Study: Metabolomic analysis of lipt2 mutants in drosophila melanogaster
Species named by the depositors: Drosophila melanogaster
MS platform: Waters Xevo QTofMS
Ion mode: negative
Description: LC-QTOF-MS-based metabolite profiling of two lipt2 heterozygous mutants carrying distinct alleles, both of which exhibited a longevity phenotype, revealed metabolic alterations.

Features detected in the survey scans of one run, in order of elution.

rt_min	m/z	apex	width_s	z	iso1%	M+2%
0.16	240.969	1.4e1	3	-	-	-
0.16	188.974	1.0e1	10	-	-	-
0.18	116.974	3.0e0	5	-	-	-
0.22	142.023	1.2e1	6	-	-	-
0.22	157.996	5.1e0	5	-	-	-
0.22	223.012	3.0e0	6	-	-	-
0.25	218.004	7.1e0	13	-	-	-
0.25	102.955	4.8e0	6	-	-	-
0.35	60.018	9.1e0	6	-	-	-
0.35	128.959	9.1e0	6	-	-	-
0.36	730.857	1.1e1	4	-	-	-
0.37	723.023	3.9e0	6	-	-	-
0.38	157.408	6.1e0	4	-	-	-
0.39	144.974	1.5e1	4	-	-	-
0.44	87.010	1.0e1	4	-	-	-
0.45	240.084	1.1e1	5	-	-	-
0.49	568.141	6.1e0	4	-	-	-
0.49	96.969	3.0e0	8	-	-	-
0.50	866.289	1.3e1	5	-	-	-
0.50	229.003	1.2e1	6	-	-	-
0.50	670.235	1.2e1	5	-	-	-
0.50	725.231	1.2e1	5	-	-	-
0.50	608.203	8.1e0	7	-	-	-
0.51	425.152	1.2e1	5	-	-	-
0.51	503.159	1.2e1	4	-	-	-
0.51	191.022	5.1e0	6	-	-	-
0.52	112.986	1.4e1	7	-	-	-
0.54	125.051	3.0e0	4	-	-	-
0.56	464.096	1.1e1	8	-	-	-
0.59	104.039	6.1e0	7	-	-	-
0.59	96.969	3.0e0	8	-	-	-
0.60	201.022	1.3e1	10	-	-	-
0.61	150.045	6.3e0	6	-	-	-
0.61	116.974	3.0e0	4	-	-	-
0.64	149.046	7.1e0	3	-	-	-
0.65	118.918	6.6e0	10	-	-	-
0.65	101.020	6.1e0	3	-	-	-
0.65	187.010	4.1e0	5	-	-	-
0.65	71.012	2.0e0	4	-	-	-
0.66	383.120	3.0e0	6	-	-	-
0.67	71.015	4.1e0	6	-	-	-
0.68	402.137	5.1e0	6	-	-	-
0.70	164.039	4.1e0	6	-	-	-
0.70	91.008	2.0e0	5	-	-	-
0.71	128.002	4.1e0	6	-	-	-
0.73	157.999	4.1e0	6	-	-	-
0.74	89.023	5.1e0	8	-	-	-
0.75	154.062	1.3e1	6	-	-	-
0.79	376.097	1.4e1	4	-	-	-
0.79	142.021	7.1e0	6	-	-	-
0.79	333.039	3.0e0	6	-	-	-
0.86	129.036	1.5e1	6	-	-	-
0.87	60.017	5.1e0	6	-	-	-
0.88	287.060	1.1e1	3	-	-	-
0.88	78.957	9.1e0	4	-	-	-
0.89	279.092	1.5e1	5	-	-	-
0.89	383.132	5.5e0	4	-	-	-
0.91	230.001	1.1e1	4	-	-	-
0.91	464.096	3.0e0	6	-	-	-
0.93	91.002	4.1e0	6	-	-	-
0.95	112.988	5.1e0	7	-	-	-
0.96	178.043	7.1e0	5	-	-	-
0.99	114.053	6.1e0	6	-	-	-
1.00	192.061	7.1e0	8	-	-	-
1.01	71.019	1.1e1	9	-	-	-
1.02	75.009	1.3e1	7	-	-	-
1.02	89.023	1.2e1	6	-	-	-
1.02	527.041	7.1e0	3	-	-	-
1.04	315.006	1.4e1	4	-	-	-
1.06	198.914	1.1e1	6	-	-	-
1.06	158.921	5.1e0	7	-	-	-
1.06	105.017	5.1e0	6	-	-	-
1.08	97.534	3.0e0	8	-	-	-
1.09	178.973	1.2e1	8	-	-	-
1.12	232.907	6.1e0	7	-	-	-
1.12	366.962	2.0e0	6	-	-	-
1.13	154.927	1.2e1	8	-	-	-
1.13	89.022	9.0e0	8	-	-	-
1.13	330.981	5.1e0	4	-	-	-
1.13	88.989	4.1e0	6	-	-	-
1.13	268.887	2.0e0	5	-	-	-
1.15	218.922	8.1e0	4	-	-	-
1.15	148.031	2.0e0	6	-	-	-
1.17	199.001	1.2e1	4	-	-	-
1.17	85.032	1.2e1	5	-	-	-
1.17	236.083	1.1e1	4	-	-	-
1.17	194.046	7.1e0	6	-	-	-
1.17	332.949	5.1e0	8	-	-	-
1.19	170.842	8.1e0	6	-	-	-
1.19	357.097	6.1e0	8	-	-	-
1.19	73.032	5.1e0	6	-	-	-
1.19	57.039	3.0e0	8	-	-	-
1.20	74.942	1.0e1	11	-	-	-
1.20	92.929	7.9e0	6	-	-	-
1.21	229.129	5.5e0	4	-	-	-
1.22	83.015	7.1e0	8	-	-	-
1.22	142.019	5.1e0	6	-	-	-
1.22	104.950	2.0e0	6	-	-	-
1.23	161.010	5.1e0	3	-	-	-
1.24	302.049	1.4e1	6	-	-	-
1.24	124.010	9.1e0	7	-	-	-
1.24	237.022	6.1e0	6	-	-	-
1.24	220.925	5.1e0	5	-	-	-
1.27	101.026	6.7e0	4	-	-	-
1.28	114.897	1.4e1	6	-	-	-
1.29	253.014	1.6e1	6	-	-	-
1.29	242.972	7.0e0	5	-	-	-
1.29	114.058	4.0e0	11	-	-	-
1.29	117.015	3.0e0	5	-	-	-
1.29	280.995	2.0e0	8	-	-	-
1.29	87.009	2.0e0	6	-	-	-
1.34	170.830	5.1e0	4	-	-	-
1.36	218.011	5.7e0	8	-	-	-
1.37	184.958	2.0e0	4	-	-	-
1.40	88.040	2.0e0	7	-	-	-
1.41	142.018	7.3e0	7	-	-	-
1.43	223.020	4.1e0	4	-	-	-
1.44	242.972	1.1e1	5	-	-	-
1.46	289.037	8.1e0	10	-	-	-
1.48	188.972	6.1e0	3	-	-	-
1.49	201.023	7.7e0	6	-	-	-
1.50	173.008	3.0e0	4	-	-	-
1.53	146.047	4.1e0	6	-	-	-
1.55	195.050	7.1e0	6	-	-	-
1.57	300.052	1.5e1	10	-	-	-
1.57	114.049	4.1e0	6	-	-	-
1.58	228.154	3.0e0	7	-	-	-
1.62	242.962	7.1e0	7	-	-	-
1.62	253.071	5.1e0	4	-	-	-
1.65	105.020	4.1e0	7	-	-	-
1.68	78.956	7.8e0	4	-	-	-
1.72	128.956	5.1e0	7	-	-	-
1.73	218.011	6.7e0	4	-	-	-
1.75	299.002	5.1e0	5	-	-	-
1.75	61.018	3.0e0	6	-	-	-
1.77	196.017	3.0e0	6	-	-	-
1.78	125.042	2.0e0	6	-	-	-
1.79	142.020	1.3e1	7	-	-	-
1.80	179.057	4.1e0	5	-	-	-
1.84	138.972	2.0e0	4	-	-	-
1.85	114.059	3.0e0	6	-	-	-
1.86	128.961	8.6e0	17	-	-	-
1.90	105.021	4.7e0	2	-	-	-
1.96	102.960	3.0e0	3	-	-	-
1.97	174.109	5.1e0	6	-	-	-
2.00	96.968	1.0e1	12	-	-	-
2.04	60.020	5.3e0	6	-	-	-
2.06	89.025	5.1e0	6	-	-	-
2.10	223.019	4.1e0	6	-	-	-
2.12	114.056	4.1e0	7	-	-	-
2.13	60.015	5.1e0	6	-	-	-
2.14	158.994	7.1e0	6	-	-	-
2.21	142.975	1.4e1	13	-	-	-
2.21	299.012	6.1e0	5	-	-	-
2.31	60.017	4.1e0	6	-	-	-
2.32	128.958	4.1e0	5	-	-	-
2.32	114.057	3.0e0	5	-	-	-
2.38	96.969	1.2e1	4	-	-	-
2.38	404.042	9.1e0	7	-	-	-
2.39	188.965	6.1e0	8	-	-	-
2.41	613.164	7.1e0	7	-	-	-
2.45	240.968	1.4e1	9	-	-	-
2.49	96.968	8.1e0	10	-	-	-
2.49	128.955	4.1e0	6	-	-	-
2.51	142.975	1.5e1	6	-	-	-
2.52	120.036	4.1e0	5	-	-	-
2.55	128.955	4.1e0	6	-	-	-
2.55	102.960	3.0e0	6	-	-	-
2.60	158.991	8.1e0	12	-	-	-
2.60	78.954	2.0e0	9	-	-	-
2.62	174.956	2.0e0	8	-	-	-
2.63	118.923	1.2e1	13	-	-	-
2.66	128.000	4.1e0	4	-	-	-
2.68	203.986	3.0e0	4	-	-	-
2.70	157.999	4.1e0	4	-	-	-
2.72	244.961	9.1e0	6	-	-	-
2.72	188.973	6.1e0	6	-	-	-
2.73	60.012	4.1e0	3	-	-	-
2.75	188.973	6.1e0	6	-	-	-
2.76	91.007	4.5e0	4	-	-	-
2.79	317.126	6.1e0	4	-	-	-
2.79	105.020	5.1e0	6	-	-	-
2.80	120.045	2.0e0	8	-	-	-
2.81	218.008	9.1e0	6	-	-	-
2.84	172.833	3.0e0	4	-	-	-
2.86	128.956	6.1e0	3	-	-	-
2.87	188.978	7.1e0	5	-	-	-
2.87	72.944	2.0e0	6	-	-	-
2.87	78.959	2.0e0	10	-	-	-
2.88	60.015	4.1e0	4	-	-	-
2.88	306.080	4.1e0	5	-	-	-
2.89	203.081	1.5e1	6	-	-	-
2.89	240.973	1.4e1	5	-	-	-
2.89	116.971	4.1e0	6	-	-	-
2.90	87.009	3.0e0	10	-	-	-
2.93	102.955	4.4e0	11	-	-	-
2.93	72.944	2.0e0	6	-	-	-
2.94	142.016	8.1e0	6	-	-	-
2.94	96.967	7.1e0	4	-	-	-
2.95	154.998	3.0e0	3	-	-	-
2.96	60.017	4.1e0	8	-	-	-
2.98	172.841	3.0e0	5	-	-	-
3.01	99.003	2.0e0	4	-	-	-
3.02	240.972	1.3e1	20	-	-	-
3.02	242.961	6.1e0	4	-	-	-
3.05	240.967	1.4e1	10	-	-	-
3.05	105.022	3.0e0	5	-	-	-
3.07	158.991	1.0e1	4	-	-	-
3.11	96.967	6.4e0	10	-	-	-
3.11	299.000	5.6e0	7	-	-	-
3.11	70.948	4.1e0	8	-	-	-
3.11	219.013	3.0e0	6	-	-	-
3.15	218.004	1.0e1	12	-	-	-
3.15	172.833	4.1e0	10	-	-	-
3.17	60.016	5.1e0	8	-	-	-
3.18	118.920	1.2e1	6	-	-	-
3.19	158.988	7.9e0	13	-	-	-
3.25	170.831	5.1e0	6	-	-	-
3.26	142.019	1.2e1	26	-	-	-
3.26	114.056	4.1e0	4	-	-	-
3.28	156.106	3.0e0	6	-	-	-
3.31	89.024	7.9e0	5	-	-	-
3.31	199.036	5.1e0	7	-	-	-
3.31	116.975	5.1e0	8	-	-	-
3.33	114.052	3.0e0	5	-	-	-
3.38	128.962	9.1e0	7	-	-	-
3.40	115.007	2.0e0	3	-	-	-
3.42	120.031	4.8e0	5	-	-	-
3.42	200.973	3.0e0	6	-	-	-
3.44	60.019	6.6e0	5	-	-	-
3.47	96.971	7.1e0	10	-	-	-
3.50	60.017	9.1e0	11	-	-	-
3.50	188.973	8.1e0	11	-	-	-
3.51	89.025	7.1e0	11	-	-	-
3.52	158.994	6.6e0	5	-	-	-
3.53	157.989	6.9e0	4	-	-	-
3.58	168.831	3.0e0	8	-	-	-
3.68	122.023	7.7e0	5	-	-	-
3.70	240.975	1.4e1	13	-	-	-
3.70	232.979	5.1e0	7	-	-	-
3.72	218.009	9.1e0	4	-	-	-
3.72	96.961	8.8e0	10	-	-	-
3.73	118.920	5.1e0	8	-	-	-
3.73	128.954	4.1e0	4	-	-	-
3.78	228.045	1.1e1	4	-	-	-
3.78	118.928	4.1e0	4	-	-	-
3.81	60.015	5.1e0	16	-	-	-
3.81	228.171	4.1e0	7	-	-	-
3.84	188.972	1.2e1	8	-	-	-
3.85	96.958	7.1e0	6	-	-	-
3.85	172.833	3.0e0	6	-	-	-
3.89	162.044	1.4e1	4	-	-	-
3.89	209.007	5.1e0	6	-	-	-
3.94	223.020	5.3e0	4	-	-	-
3.96	176.042	1.0e1	3	-	-	-
3.98	170.830	5.1e0	4	-	-	-
3.98	114.058	4.1e0	5	-	-	-
3.99	117.018	9.1e0	4	-	-	-
4.00	115.001	1.3e1	4	-	-	-
4.00	118.963	3.0e0	4	-	-	-
4.03	60.020	6.6e0	13	-	-	-
4.07	218.004	1.1e1	8	-	-	-
4.07	87.045	9.1e0	5	-	-	-
4.09	71.013	1.5e1	6	-	-	-
4.09	89.023	1.3e1	6	-	-	-
4.10	684.091	9.1e0	5	-	-	-
4.19	134.868	2.0e0	8	-	-	-
4.20	114.058	6.1e0	10	-	-	-
4.21	188.972	1.1e1	16	-	-	-
4.24	242.970	1.2e1	5	-	-	-
4.24	87.001	3.0e0	6	-	-	-
4.28	101.020	8.0e0	10	-	-	-
4.28	158.987	7.1e0	4	-	-	-
4.30	104.956	3.0e0	8	-	-	-
4.31	125.048	7.1e0	6	-	-	-
4.33	299.007	7.1e0	5	-	-	-
4.34	96.959	6.1e0	6	-	-	-
4.34	89.025	5.1e0	6	-	-	-
4.35	218.004	1.1e1	6	-	-	-
4.35	72.945	3.0e0	4	-	-	-
4.37	201.019	7.1e0	9	-	-	-
4.41	118.921	6.1e0	6	-	-	-
4.42	158.991	1.0e1	6	-	-	-
4.42	232.984	9.1e0	11	-	-	-
4.42	299.002	3.0e0	6	-	-	-
4.50	100.041	3.0e0	6	-	-	-
4.51	142.021	1.4e1	19	-	-	-
4.51	101.025	3.0e0	3	-	-	-
4.51	162.054	3.0e0	3	-	-	-
4.52	218.005	9.1e0	12	-	-	-
4.54	240.966	1.2e1	10	-	-	-
4.54	114.057	5.1e0	6	-	-	-
4.55	91.004	8.1e0	4	-	-	-
4.59	344.040	9.1e0	4	-	-	-
4.59	299.000	6.1e0	4	-	-	-
4.59	171.072	4.1e0	7	-	-	-
4.61	177.017	7.1e0	4	-	-	-
4.65	242.964	1.4e1	15	-	-	-
4.65	118.914	5.1e0	6	-	-	-
4.66	96.963	9.5e0	8	-	-	-
4.66	118.923	6.1e0	10	-	-	-
4.70	175.822	1.2e1	3	-	-	-
4.71	272.007	1.5e1	4	-	-	-
4.71	174.670	4.1e0	5	-	-	-
4.72	87.046	1.0e1	8	-	-	-
4.80	99.007	4.1e0	6	-	-	-
4.82	128.956	6.1e0	7	-	-	-
4.84	60.015	8.0e0	6	-	-	-
4.85	87.041	7.1e0	8	-	-	-
4.89	133.013	1.4e1	5	-	-	-
4.89	362.044	4.1e0	5	-	-	-
4.90	166.998	1.3e1	5	-	-	-
4.90	118.917	1.0e1	10	-	-	-
4.91	72.944	5.1e0	4	-	-	-
4.92	129.016	9.9e0	5	-	-	-
4.94	210.035	5.1e0	5	-	-	-
4.97	128.958	7.1e0	15	-	-	-
4.98	201.030	6.1e0	4	-	-	-
5.00	96.965	1.5e1	7	-	-	-
5.00	105.021	6.1e0	6	-	-	-
5.00	91.002	6.1e0	4	-	-	-
5.03	188.974	1.4e1	11	-	-	-
5.04	116.973	4.1e0	9	-	-	-
5.04	169.045	3.0e0	5	-	-	-
5.06	158.989	7.1e0	9	-	-	-
5.07	120.037	3.0e0	5	-	-	-
5.08	128.007	4.1e0	8	-	-	-
5.10	171.071	4.4e0	5	-	-	-
5.10	72.943	4.1e0	8	-	-	-
5.11	98.957	9.1e0	5	-	-	-
5.12	197.805	1.4e1	4	-	-	-
5.12	194.928	1.2e1	4	-	-	-
5.12	174.037	9.1e0	4	-	-	-
5.12	100.002	3.0e0	4	-	-	-
5.13	244.969	9.1e0	11	-	-	-
5.19	125.046	4.1e0	8	-	-	-
5.20	131.036	1.5e1	3	-	-	-
5.20	556.129	3.0e0	4	-	-	-
5.21	87.043	1.1e1	10	-	-	-
5.21	641.156	1.0e1	5	-	-	-
5.21	185.994	3.9e0	6	-	-	-
5.21	61.021	2.0e0	6	-	-	-
5.22	60.014	7.0e0	5	-	-	-
5.24	299.005	7.7e0	6	-	-	-
5.24	85.025	2.0e0	4	-	-	-
5.27	96.960	8.9e0	6	-	-	-
5.27	244.968	6.6e0	3	-	-	-
5.28	158.984	5.1e0	2	-	-	-
5.31	228.170	2.0e0	5	-	-	-
5.35	174.043	2.0e0	4	-	-	-
5.36	91.006	3.0e0	8	-	-	-
5.36	243.967	3.0e0	4	-	-	-
5.36	156.105	3.0e0	4	-	-	-
5.38	360.974	1.1e1	5	-	-	-
5.39	142.020	1.3e1	10	-	-	-
5.39	169.050	1.0e1	4	-	-	-
5.39	89.021	9.1e0	5	-	-	-
5.40	158.990	7.1e0	8	-	-	-
5.42	299.008	8.1e0	8	-	-	-
5.42	89.026	7.1e0	8	-	-	-
5.43	232.990	1.5e1	8	-	-	-
5.43	96.962	1.4e1	8	-	-	-
5.45	201.026	9.1e0	8	-	-	-
5.45	354.508	6.1e0	4	-	-	-
5.45	306.069	3.7e0	5	-	-	-
5.47	351.058	9.1e0	11	-	-	-
5.47	87.046	6.1e0	9	-	-	-
5.48	192.067	4.1e0	4	-	-	-
5.49	169.053	1.0e1	6	-	-	-
5.49	128.006	4.4e0	5	-	-	-
5.52	173.014	4.1e0	8	-	-	-
5.52	91.003	3.0e0	6	-	-	-
5.52	143.066	2.0e0	4	-	-	-
5.53	625.150	4.1e0	4	-	-	-
5.55	60.019	6.1e0	8	-	-	-
5.57	157.987	4.1e0	4	-	-	-
5.62	105.024	6.1e0	4	-	-	-
5.62	274.997	4.1e0	6	-	-	-
5.64	188.971	7.1e0	6	-	-	-
5.66	172.829	8.1e0	5	-	-	-
5.68	232.990	1.5e1	13	-	-	-
5.68	101.023	8.1e0	6	-	-	-
5.69	85.030	8.1e0	4	-	-	-
5.69	89.023	8.1e0	11	-	-	-
5.69	103.004	6.1e0	10	-	-	-
5.74	338.984	1.2e1	5	-	-	-
5.75	96.963	1.1e1	6	-	-	-
5.75	72.942	3.0e0	5	-	-	-
5.76	112.011	5.1e0	6	-	-	-
5.77	299.001	6.1e0	5	-	-	-
5.77	158.989	5.1e0	6	-	-	-
5.78	60.017	7.3e0	18	-	-	-
5.81	142.019	1.4e1	13	-	-	-
5.81	188.970	1.0e1	4	-	-	-
5.81	85.030	3.0e0	4	-	-	-
5.82	172.833	1.5e1	4	-	-	-
5.82	174.827	1.1e1	5	-	-	-
5.82	169.053	9.8e0	8	-	-	-
5.83	618.027	7.1e0	4	-	-	-
5.84	168.838	8.1e0	11	-	-	-
